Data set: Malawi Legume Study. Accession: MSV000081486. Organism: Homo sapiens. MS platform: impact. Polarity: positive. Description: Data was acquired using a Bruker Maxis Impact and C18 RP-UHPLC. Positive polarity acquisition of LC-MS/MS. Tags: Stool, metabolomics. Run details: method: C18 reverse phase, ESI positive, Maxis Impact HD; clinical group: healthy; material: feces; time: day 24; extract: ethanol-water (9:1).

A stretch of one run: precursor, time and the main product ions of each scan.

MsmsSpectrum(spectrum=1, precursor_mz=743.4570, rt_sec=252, mz_array=[80.0548, 89.0584, 111.0704, 117.0925, 124.0804, 131.0718, 133.0875, 155.1009, 161.1185, 168.1096, 175.0994, 177.1123, 199.1241, 221.1373, 243.1503, 309.1980, 365.1432, 738.1652], intensity_array=[22, 99, 12, 30, 32, 35, 93, 18, 15, 13, 19, 100, 34, 60, 47, 16, 13, 12])

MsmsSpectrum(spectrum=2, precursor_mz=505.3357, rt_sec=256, mz_array=[80.0541, 124.0776, 133.0857, 137.0635, 144.0763, 175.0931, 177.1123, 188.1022, 210.1168, 213.1158, 221.1355, 242.1181, 253.9261, 265.1608, 422.2325, 469.2341, 493.5536, 505.3331], intensity_array=[9, 3, 14, 6, 5, 4, 6, 3, 4, 3, 5, 3, 3, 3, 3, 3, 3, 100])

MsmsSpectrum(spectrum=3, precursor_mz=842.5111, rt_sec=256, mz_array=[80.0521, 87.0425, 89.0588, 113.0578, 124.0778, 131.0717, 133.0855, 134.0911, 146.0935, 155.0985, 168.1073, 177.1114, 199.1272, 212.1322, 221.1374, 243.1516, 265.1659, 353.2172], intensity_array=[14, 28, 73, 12, 21, 16, 100, 13, 30, 16, 10, 89, 31, 14, 68, 19, 17, 11])

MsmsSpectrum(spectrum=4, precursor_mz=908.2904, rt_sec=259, mz_array=[87.0425, 89.0592, 102.0702, 117.0912, 124.0814, 133.0861, 146.0952, 161.1188, 175.0942, 177.1127, 188.1066, 221.1352, 265.1645, 283.1730, 287.1783, 904.8306, 905.7896, 906.0465], intensity_array=[27, 37, 15, 31, 27, 100, 25, 15, 24, 90, 17, 33, 45, 15, 14, 18, 17, 21])

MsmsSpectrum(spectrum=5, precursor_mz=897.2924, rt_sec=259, mz_array=[80.0548, 87.0417, 89.0598, 133.0854, 146.0912, 155.0990, 177.1124, 199.1224, 210.0437, 221.1242, 243.1498, 265.1677, 287.1728, 622.7289, 627.4186, 821.5880, 895.0193, 897.2821], intensity_array=[27, 19, 30, 100, 15, 13, 51, 16, 13, 15, 35, 22, 14, 12, 12, 12, 16, 18])

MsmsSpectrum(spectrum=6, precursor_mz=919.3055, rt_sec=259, mz_array=[87.0414, 89.0591, 102.0674, 113.0572, 117.0912, 124.0780, 133.0853, 146.0928, 177.1111, 190.1185, 221.1373, 234.1546, 265.1644, 362.7261, 485.2887, 771.4232, 916.8056, 917.0532], intensity_array=[26, 46, 20, 16, 36, 16, 100, 12, 61, 19, 38, 12, 39, 12, 11, 11, 17, 23])

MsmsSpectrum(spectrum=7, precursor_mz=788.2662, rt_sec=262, mz_array=[87.0423, 89.0580, 102.0654, 117.0890, 124.0794, 133.0832, 146.0930, 155.0970, 166.0906, 168.1060, 177.1090, 188.1015, 190.1149, 199.1224, 221.1356, 243.1460, 265.1610, 309.1894], intensity_array=[12, 91, 24, 27, 27, 100, 18, 16, 14, 19, 77, 15, 14, 18, 43, 16, 13, 15])

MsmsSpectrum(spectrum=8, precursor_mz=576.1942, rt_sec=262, mz_array=[80.0533, 87.0419, 89.0582, 102.0661, 124.0791, 133.0842, 144.0748, 146.0920, 155.0974, 166.0881, 168.1053, 177.1095, 188.1022, 199.1234, 210.1138, 221.1344, 232.1298, 243.1481], intensity_array=[31, 24, 92, 42, 41, 100, 17, 36, 17, 25, 16, 67, 20, 14, 15, 18, 10, 10])

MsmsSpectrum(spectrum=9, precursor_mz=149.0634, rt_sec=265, mz_array=[82.0114, 98.9963, 105.0324, 106.0406, 107.9504, 108.9852, 111.0457, 119.9345, 132.0054, 149.0604], intensity_array=[3, 4, 17, 5, 4, 4, 5, 5, 7, 100])

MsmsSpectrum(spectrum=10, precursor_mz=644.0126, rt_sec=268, mz_array=[89.0595, 124.0815, 131.0728, 133.0870, 144.0783, 146.0928, 155.0964, 168.1031, 175.0984, 177.1138, 188.1040, 210.1173, 221.1358, 265.1346, 276.1604, 309.1779, 533.9596, 644.0112], intensity_array=[37, 13, 7, 55, 13, 14, 8, 7, 7, 33, 8, 9, 11, 7, 13, 7, 7, 100])

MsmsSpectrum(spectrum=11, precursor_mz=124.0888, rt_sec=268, mz_array=[83.0540, 84.9618, 124.0877], intensity_array=[8, 8, 100])

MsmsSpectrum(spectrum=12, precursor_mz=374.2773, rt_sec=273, mz_array=[119.0856, 133.1008, 145.0999, 159.1173, 185.1326, 199.1479, 213.1631, 227.1795, 239.1796, 245.1534, 254.2037, 273.1854, 319.2408, 337.2523, 355.2634, 356.2669, 357.2702, 374.2773], intensity_array=[3, 3, 6, 6, 4, 6, 6, 4, 10, 8, 7, 3, 3, 6, 100, 30, 4, 9])

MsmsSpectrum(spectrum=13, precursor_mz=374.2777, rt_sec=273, mz_array=[145.0997, 147.1165, 159.1164, 173.1332, 185.1330, 199.1487, 213.1625, 227.1804, 239.1794, 245.1524, 247.1685, 254.2039, 273.1851, 337.2545, 355.2632, 356.2681, 357.2720, 374.2762], intensity_array=[3, 3, 5, 3, 4, 6, 6, 5, 8, 8, 3, 5, 5, 6, 100, 29, 4, 12])

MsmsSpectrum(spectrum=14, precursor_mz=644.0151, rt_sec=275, mz_array=[117.0940, 121.1011, 133.0856, 146.0941, 177.1177, 193.1159, 221.1170, 280.1700, 284.1420, 303.0323, 325.1936, 330.2313, 337.1070, 416.1042, 602.0340, 641.2445, 642.3956, 644.0099], intensity_array=[12, 7, 18, 8, 21, 9, 9, 12, 12, 9, 8, 8, 8, 7, 14, 8, 8, 100])

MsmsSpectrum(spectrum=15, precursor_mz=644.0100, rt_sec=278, mz_array=[89.0587, 124.0828, 146.0944, 168.1070, 215.0300, 243.9131, 248.0994, 308.1767, 309.1666, 329.1493, 331.1781, 341.6948, 369.1046, 381.0447, 497.1301, 515.3473, 642.0120, 644.0054], intensity_array=[15, 10, 10, 11, 16, 10, 11, 11, 10, 10, 10, 11, 10, 10, 10, 10, 11, 100])

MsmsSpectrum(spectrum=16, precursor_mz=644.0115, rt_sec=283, mz_array=[128.9546, 133.0863, 134.0910, 144.0770, 155.1027, 175.0889, 177.1090, 180.0253, 214.0116, 221.1368, 268.8832, 312.9550, 415.0481, 485.4600, 605.1022, 612.7000, 641.4317, 644.0123], intensity_array=[10, 10, 11, 10, 11, 10, 24, 10, 10, 9, 15, 10, 10, 9, 10, 11, 10, 100])

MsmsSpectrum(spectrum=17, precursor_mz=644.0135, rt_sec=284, mz_array=[125.0205, 133.0864, 154.0782, 167.9978, 229.1452, 288.9125, 296.1407, 331.1185, 397.0710, 485.1731, 524.2647, 542.9927, 547.1177, 594.9986, 601.1360, 641.0123, 642.3281, 644.0122], intensity_array=[9, 12, 8, 9, 8, 9, 9, 8, 8, 8, 9, 8, 10, 9, 9, 9, 8, 100])

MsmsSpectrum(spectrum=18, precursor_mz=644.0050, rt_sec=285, mz_array=[87.0434, 118.0804, 149.9982, 177.1105, 192.1008, 235.1900, 296.1574, 301.8270, 328.1691, 347.2329, 369.8843, 371.2263, 618.3174, 625.8840, 636.0515, 641.0129, 641.2273, 641.3635], intensity_array=[73, 58, 71, 90, 81, 60, 100, 71, 56, 79, 89, 63, 58, 60, 92, 75, 58, 67])

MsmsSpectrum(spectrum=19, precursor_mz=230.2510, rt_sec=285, mz_array=[105.0407, 143.9976, 151.0562, 167.1101, 187.9838, 198.1218, 212.1151, 212.2375, 230.2473], intensity_array=[6, 5, 5, 6, 5, 4, 4, 4, 100])

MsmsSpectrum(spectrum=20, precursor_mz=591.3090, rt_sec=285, mz_array=[124.0750, 177.1150, 180.1006, 211.1194, 292.1552, 303.1697, 333.1835, 337.1042, 343.1648, 344.1636, 350.1080, 355.0179, 464.2516, 466.2374, 467.2368, 468.2486, 589.2677, 589.2988], intensity_array=[10, 10, 40, 6, 8, 26, 9, 8, 100, 12, 8, 6, 7, 7, 6, 19, 14, 13])

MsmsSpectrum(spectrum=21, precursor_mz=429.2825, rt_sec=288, mz_array=[79.0552, 86.0910, 152.9732, 192.0617, 228.9436, 229.0792, 247.9303, 269.1739, 286.1345, 352.2330, 373.2838, 376.6653, 385.1152, 415.7075, 427.1616, 427.2758, 427.3081, 429.2804], intensity_array=[6, 6, 6, 7, 6, 6, 10, 6, 10, 6, 6, 9, 7, 6, 6, 11, 13, 100])

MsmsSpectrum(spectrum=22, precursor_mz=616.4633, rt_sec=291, mz_array=[175.1348, 243.9414, 245.9370, 246.9201, 247.9346, 267.9417, 269.9390, 274.9329, 287.9503, 331.9561, 337.1057, 351.9617, 393.9727, 455.9860, 475.9946, 477.9923, 539.9994, 616.4688], intensity_array=[29, 61, 100, 70, 62, 32, 36, 41, 50, 67, 83, 32, 36, 34, 44, 31, 61, 73])

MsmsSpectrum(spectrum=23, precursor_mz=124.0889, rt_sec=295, mz_array=[83.0578, 107.0607, 124.0872], intensity_array=[13, 5, 100])

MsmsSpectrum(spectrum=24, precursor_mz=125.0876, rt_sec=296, mz_array=[84.0420, 84.9599, 102.9704, 120.9590, 122.9872], intensity_array=[28, 100, 17, 22, 25])

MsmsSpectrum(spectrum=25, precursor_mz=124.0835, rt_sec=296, mz_array=[84.9596, 109.0353, 111.9964, 113.9931], intensity_array=[52, 100, 71, 40])

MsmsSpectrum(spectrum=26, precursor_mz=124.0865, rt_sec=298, mz_array=[84.0449, 124.0879], intensity_array=[5, 100])

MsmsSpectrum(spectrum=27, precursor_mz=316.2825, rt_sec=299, mz_array=[105.0335, 149.0591, 150.0633, 151.0693, 163.1463, 166.0885, 176.0923, 207.0437, 229.9524, 260.1627, 282.2724, 289.0408], intensity_array=[15, 100, 15, 2, 4, 2, 3, 3, 2, 3, 3, 2])

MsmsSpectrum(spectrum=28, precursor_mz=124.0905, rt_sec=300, mz_array=[84.0447, 107.0249, 113.0351, 118.0422], intensity_array=[41, 54, 54, 100])

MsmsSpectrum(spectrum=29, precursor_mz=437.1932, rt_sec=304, mz_array=[115.0449, 213.1189, 222.9508, 238.1219, 247.9383, 265.1466, 307.2264, 357.2255, 365.1691, 370.0485, 372.0469, 373.2863, 375.1392, 377.1442, 380.0322, 391.1830, 395.9671, 437.1909], intensity_array=[8, 10, 8, 13, 7, 15, 16, 7, 7, 8, 9, 8, 11, 7, 13, 12, 8, 100])

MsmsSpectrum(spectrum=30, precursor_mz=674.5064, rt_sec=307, mz_array=[117.0891, 158.9587, 170.1037, 175.1357, 233.1777, 249.0184, 261.1319, 298.1665, 320.7634, 337.1134, 365.1342, 365.4486, 469.0866, 594.0232, 620.6992, 653.2017, 657.4755, 674.5113], intensity_array=[29, 16, 19, 26, 20, 18, 25, 17, 17, 23, 48, 18, 17, 16, 22, 17, 21, 100])

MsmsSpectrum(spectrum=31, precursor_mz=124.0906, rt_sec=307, mz_array=[83.0607, 84.0425, 84.9480, 97.0257], intensity_array=[100, 22, 17, 23])

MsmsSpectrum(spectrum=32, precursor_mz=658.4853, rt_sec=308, mz_array=[87.0428, 99.0788, 115.0743, 117.0909, 175.1337, 177.1117, 226.1561, 233.1761, 234.1847, 292.2230, 297.1289, 299.2569, 303.0062, 436.1866, 522.4413, 536.8716, 559.6124, 571.0059], intensity_array=[8, 8, 12, 100, 55, 12, 9, 41, 12, 8, 8, 8, 12, 8, 8, 8, 8, 9])

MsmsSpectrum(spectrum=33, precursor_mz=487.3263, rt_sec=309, mz_array=[100.0784, 162.1103, 239.1423, 288.9300, 306.0792, 307.0974, 337.0933, 350.2658, 379.1437, 390.7612, 391.1908, 417.9146, 421.1041, 458.4295, 466.2407, 484.3265, 485.2986, 487.3211], intensity_array=[7, 7, 8, 8, 8, 7, 7, 7, 11, 7, 9, 7, 7, 11, 7, 10, 12, 100])

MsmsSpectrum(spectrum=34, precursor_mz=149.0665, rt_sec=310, mz_array=[105.0346, 124.0139, 130.0859], intensity_array=[100, 18, 46])

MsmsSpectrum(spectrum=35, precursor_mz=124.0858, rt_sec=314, mz_array=[83.0585, 95.0603, 124.0865], intensity_array=[6, 4, 100])

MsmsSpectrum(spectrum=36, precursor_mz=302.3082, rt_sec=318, mz_array=[106.0845, 115.0776, 152.0246, 172.0843, 176.9968, 185.0454, 210.1063, 219.2046, 249.0704, 263.0844, 267.0514, 280.8826, 284.2125, 285.0623, 288.9733, 289.0603, 291.0947, 302.3067], intensity_array=[14, 9, 7, 8, 7, 9, 8, 6, 7, 6, 8, 12, 7, 11, 9, 11, 8, 100])

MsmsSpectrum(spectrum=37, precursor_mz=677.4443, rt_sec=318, mz_array=[137.1294, 185.0109, 244.0408, 271.1537, 276.9767, 331.2041, 337.0540, 337.1057, 360.9149, 365.1353, 376.9426, 394.1607, 538.5197, 538.8088, 592.1718, 620.1976, 643.3162, 677.4493], intensity_array=[8, 10, 9, 9, 11, 10, 8, 27, 9, 40, 8, 10, 9, 17, 8, 9, 8, 100])

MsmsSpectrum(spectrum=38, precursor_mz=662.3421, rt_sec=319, mz_array=[175.9921, 196.1164, 199.0304, 232.0808, 299.2538, 337.0717, 337.1067, 338.0659, 338.1109, 489.6673, 500.2782, 533.9280, 548.8129, 594.9692, 622.0316, 624.0483, 636.9684, 644.3666], intensity_array=[7, 10, 7, 9, 24, 13, 100, 7, 14, 8, 10, 9, 7, 8, 12, 12, 7, 16])

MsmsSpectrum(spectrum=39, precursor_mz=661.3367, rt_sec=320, mz_array=[133.0894, 164.9279, 248.1094, 296.9021, 337.1039, 338.1082, 339.1110, 347.2204, 355.0156, 400.7714, 409.0568, 450.2507, 518.2940, 525.0629, 536.3491, 584.9861, 644.2780, 644.3405], intensity_array=[5, 9, 13, 5, 100, 14, 7, 10, 6, 5, 7, 5, 7, 6, 6, 5, 5, 6])

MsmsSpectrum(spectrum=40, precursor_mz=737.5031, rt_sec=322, mz_array=[144.0776, 151.0156, 177.0228, 184.0726, 301.8512, 333.9366, 369.1662, 393.2771, 399.0722, 401.1696, 408.6735, 548.2387, 601.0043, 683.5192, 714.3029, 721.4010, 734.5362, 737.5092], intensity_array=[6, 7, 7, 6, 6, 7, 6, 6, 6, 7, 7, 6, 6, 6, 7, 7, 10, 100])

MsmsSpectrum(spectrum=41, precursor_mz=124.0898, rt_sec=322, mz_array=[83.0612, 106.0732, 113.9645], intensity_array=[86, 100, 61])

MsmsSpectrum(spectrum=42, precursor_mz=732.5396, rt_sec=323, mz_array=[111.0456, 117.0901, 184.0742, 254.1515, 358.8592, 388.1555, 433.2838, 473.2174, 495.9355, 538.1448, 538.7888, 560.2555, 575.2687, 640.0194, 641.0613, 708.0407, 710.0031, 727.2473], intensity_array=[100, 94, 75, 47, 57, 62, 47, 64, 47, 51, 51, 47, 57, 53, 100, 47, 49, 68])

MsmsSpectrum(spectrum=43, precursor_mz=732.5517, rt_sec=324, mz_array=[87.0451, 89.0600, 105.0323, 117.0898, 175.1343, 184.0769, 233.1741, 242.9687, 308.7544, 329.1887, 339.2213, 346.8483, 411.9741, 412.2568, 438.8997, 715.5195, 721.0200, 732.5454], intensity_array=[13, 10, 11, 25, 22, 10, 14, 12, 19, 11, 10, 10, 11, 10, 11, 16, 15, 100])

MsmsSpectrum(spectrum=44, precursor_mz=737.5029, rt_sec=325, mz_array=[159.0829, 178.8891, 184.0710, 233.1768, 249.9943, 337.0999, 378.1661, 396.0184, 397.2314, 454.2057, 521.2606, 553.5600, 644.0128, 717.5347, 718.0503, 719.4840, 733.5524, 737.5043], intensity_array=[1, 1, 2, 1, 1, 1, 1, 1, 1, 1, 1, 1, 1, 1, 1, 1, 2, 100])

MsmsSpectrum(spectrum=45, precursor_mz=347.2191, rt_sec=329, mz_array=[81.0696, 95.0838, 119.0680, 135.0797, 176.1529, 185.0369, 197.0804, 198.0677, 203.0560, 263.1084, 267.2329, 276.1667, 293.1886, 301.2097, 331.2729, 332.2898, 345.1889, 347.2198], intensity_array=[4, 4, 5, 5, 4, 4, 5, 6, 3, 7, 10, 4, 4, 6, 4, 4, 6, 100])

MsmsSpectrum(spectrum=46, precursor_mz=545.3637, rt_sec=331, mz_array=[86.0539, 139.0100, 155.0939, 165.9413, 249.0328, 253.0671, 260.0831, 277.1209, 290.0824, 297.2044, 315.1440, 323.1988, 337.1041, 367.1226, 370.6591, 438.6503, 478.1418, 545.3672], intensity_array=[7, 9, 14, 6, 6, 9, 8, 7, 6, 7, 8, 6, 12, 7, 6, 8, 10, 100])

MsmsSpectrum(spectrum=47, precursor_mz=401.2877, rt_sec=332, mz_array=[87.0534, 88.1145, 185.9482, 214.9171, 218.0893, 236.9659, 246.9219, 345.1699, 346.9943, 369.0238, 369.1735, 382.0238, 382.2064, 383.3276, 390.6605, 399.2560, 399.3111, 401.2867], intensity_array=[4, 4, 5, 4, 4, 4, 5, 4, 5, 4, 4, 5, 5, 5, 4, 6, 16, 100])

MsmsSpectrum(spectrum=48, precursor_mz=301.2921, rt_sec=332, mz_array=[79.0533, 85.1018, 95.0843, 97.1003, 100.1120, 151.1516, 181.1038, 185.2158, 211.2034, 252.2651, 256.2481, 264.2141, 264.2692, 265.2529, 282.1247, 282.2785, 283.2804, 284.2972], intensity_array=[3, 3, 4, 4, 3, 3, 3, 3, 5, 10, 3, 3, 13, 4, 2, 100, 26, 13])

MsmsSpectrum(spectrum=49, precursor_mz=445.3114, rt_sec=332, mz_array=[131.0049, 135.0076, 136.0756, 148.0558, 153.9405, 159.0230, 233.2229, 280.0902, 301.2478, 302.7784, 303.1943, 340.0770, 381.1613, 394.0356, 413.2433, 433.0398, 443.3373, 445.3127], intensity_array=[11, 6, 7, 8, 7, 6, 7, 10, 8, 6, 6, 8, 8, 8, 8, 9, 9, 100])

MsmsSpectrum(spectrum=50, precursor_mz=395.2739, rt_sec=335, mz_array=[85.0300, 89.0475, 123.0418, 136.9279, 141.1649, 205.0097, 255.1292, 281.1617, 287.2628, 319.0856, 333.6710, 337.0928, 367.1657, 379.3069, 383.1732, 393.2227, 393.2822, 395.2762], intensity_array=[6, 8, 7, 6, 7, 10, 7, 7, 9, 6, 6, 11, 7, 8, 8, 6, 7, 100])

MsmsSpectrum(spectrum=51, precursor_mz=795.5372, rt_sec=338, mz_array=[142.9391, 180.0859, 183.1048, 185.1324, 216.1385, 311.1421, 315.1992, 353.2122, 371.2569, 387.3142, 404.9529, 462.2769, 501.2678, 538.5115, 743.5379, 762.5513, 779.5262, 795.5469], intensity_array=[6, 5, 5, 6, 5, 6, 7, 5, 10, 5, 5, 7, 6, 7, 6, 7, 6, 100])

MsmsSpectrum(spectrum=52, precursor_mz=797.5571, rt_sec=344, mz_array=[142.9360, 295.1695, 355.2547, 371.2443, 389.2737, 390.2849, 415.1382, 523.1447, 551.2369, 713.8148, 743.5095, 744.5212, 746.5515, 762.5461, 778.6038, 779.5807, 795.5449, 797.5512], intensity_array=[7, 6, 8, 9, 16, 6, 6, 8, 7, 7, 12, 10, 6, 13, 6, 7, 100, 23])

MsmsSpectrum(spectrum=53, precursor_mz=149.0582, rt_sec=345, mz_array=[97.0219, 105.0323, 116.0673, 118.0522, 132.0554, 138.0300, 149.0594], intensity_array=[3, 14, 6, 5, 4, 5, 100])

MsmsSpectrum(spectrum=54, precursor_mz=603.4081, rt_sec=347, mz_array=[157.0000, 190.0537, 190.9539, 214.9818, 265.0635, 291.1320, 317.0573, 343.7729, 347.0137, 377.8220, 393.0630, 412.4100, 448.2405, 551.4047, 563.3900, 564.3193, 601.3681, 603.4072], intensity_array=[9, 10, 8, 9, 10, 8, 8, 10, 8, 8, 10, 11, 8, 9, 11, 8, 13, 100])

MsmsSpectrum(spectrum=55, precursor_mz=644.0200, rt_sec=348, mz_array=[133.0829, 136.9212, 140.0676, 183.1128, 283.1900, 308.0995, 317.6863, 339.2725, 371.1627, 411.1359, 522.2615, 547.3702, 557.2875, 574.5365, 575.7490, 598.3244, 624.3354, 644.0132], intensity_array=[10, 10, 9, 9, 12, 13, 12, 11, 14, 9, 9, 10, 21, 10, 9, 9, 10, 100])

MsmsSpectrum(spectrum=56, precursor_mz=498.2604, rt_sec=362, mz_array=[86.0975, 124.9974, 184.0733, 185.0791, 197.0806, 221.0239, 221.9804, 279.8390, 313.2729, 337.2108, 349.9639, 437.0705, 437.2033, 438.2104, 495.1531, 495.3176, 496.3413, 498.2606], intensity_array=[3, 5, 100, 3, 3, 3, 4, 3, 5, 4, 3, 3, 8, 7, 3, 3, 20, 30])

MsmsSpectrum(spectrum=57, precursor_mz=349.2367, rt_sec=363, mz_array=[85.0673, 93.0690, 95.0659, 100.9769, 109.1033, 149.1318, 150.1117, 151.0920, 154.9426, 235.0809, 235.2087, 237.0177, 307.0986, 331.2931, 332.3177, 333.3130, 349.2359], intensity_array=[8, 7, 5, 8, 8, 9, 6, 6, 5, 6, 5, 10, 7, 5, 4, 7, 100])

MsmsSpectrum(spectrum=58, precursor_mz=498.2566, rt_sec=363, mz_array=[86.0955, 124.9979, 156.9937, 184.0731, 185.0793, 185.9879, 314.2766, 352.6747, 368.0830, 437.2093, 438.2022, 460.0548, 461.3234, 480.2860, 494.0168, 496.2810, 496.3378, 498.2598], intensity_array=[3, 3, 3, 100, 6, 5, 4, 3, 4, 10, 5, 4, 4, 5, 4, 5, 25, 28])

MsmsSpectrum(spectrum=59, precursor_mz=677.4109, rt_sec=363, mz_array=[243.1213, 303.1331, 337.1055, 349.2398, 352.1993, 365.1336, 366.1378, 417.2324, 426.9040, 498.2553, 527.3660, 536.5492, 538.5227, 559.0528, 631.4157, 663.8130, 674.4813, 677.4109], intensity_array=[9, 10, 39, 10, 9, 61, 16, 14, 12, 12, 10, 9, 21, 11, 19, 12, 9, 100])

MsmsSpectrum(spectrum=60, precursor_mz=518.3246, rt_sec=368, mz_array=[86.0952, 104.1081, 124.9999, 146.9799, 181.0876, 184.0733, 221.2135, 313.2785, 424.8599, 432.2479, 439.3082, 451.0744, 459.2487, 460.2669, 505.1686, 515.3173, 516.3235, 518.3258], intensity_array=[12, 75, 7, 26, 7, 52, 8, 14, 7, 10, 10, 7, 87, 14, 7, 49, 33, 100])
